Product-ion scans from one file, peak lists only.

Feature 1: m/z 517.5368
[70.065,7]
[104.107,1]
[183.149,13]
[217.133,11]
[273.217,6]
[343.083,4]
[351.085,100]
[369.095,83]
[370.271,13]
[379.080,74]
[381.093,20]
[512.189,4]

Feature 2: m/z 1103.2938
[431.315,32]
[534.138,8]
[554.163,21]
[592.141,100]
[867.472,9]
[885.484,49]
[907.466,10]
[964.315,1]

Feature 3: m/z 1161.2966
[592.141,100]
[867.472,9]
[885.484,49]

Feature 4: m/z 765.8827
[184.170,3]
[300.172,11]
[341.099,24]
[398.094,14]
[408.103,37]
[425.130,36]
[470.190,8]
[492.089,3]
[498.315,4]
[516.127,5]
[539.197,100]
[539.281,6]
[557.241,3]
[564.204,6]
[564.280,11]
[585.206,26]
[590.160,4]
[591.227,14]
[592.143,97]
[613.224,37]

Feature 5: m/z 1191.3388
[378.283,52]
[592.141,100]
[622.182,52]
[885.484,49]

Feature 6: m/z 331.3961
[160.100,29]
[173.107,17]
[186.114,6]
[200.131,22]
[217.171,2]
[230.178,30]
[232.189,1]
[260.152,15]
[271.217,100]
[277.057,2]
[277.087,80]
[283.060,13]
[316.214,1]
[322.016,2]
[331.395,2]

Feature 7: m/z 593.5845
[433.259,34]
[517.315,10]
[575.360,100]
[575.564,1]

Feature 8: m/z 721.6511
[71.049,3]
[85.029,17]
[147.066,7]
[253.196,100]
[309.117,3]
[395.294,21]
[413.304,12]
[579.317,95]
[595.140,5]
[663.374,52]
[703.401,3]
[721.651,9]

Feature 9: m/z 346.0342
[137.971,100]
[166.980,61]
[182.975,64]
[252.032,31]

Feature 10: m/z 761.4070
[735.392,100]

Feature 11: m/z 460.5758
[192.139,2]
[210.147,3]
[276.232,13]
[279.237,2]
[293.215,7]
[296.257,5]
[305.216,2]
[311.220,1]
[312.253,14]
[318.242,6]
[322.237,10]
[336.253,30]
[338.268,8]
[354.263,35]
[364.248,9]
[372.274,6]
[396.267,12]
[398.341,23]
[400.268,56]
[409.304,4]
[414.176,3]
[414.284,12]
[418.143,6]
[442.281,100]
[442.459,1]
[444.097,2]
[449.158,3]
[450.182,7]

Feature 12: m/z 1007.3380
[920.485,100]
[984.618,2]
[986.625,5]
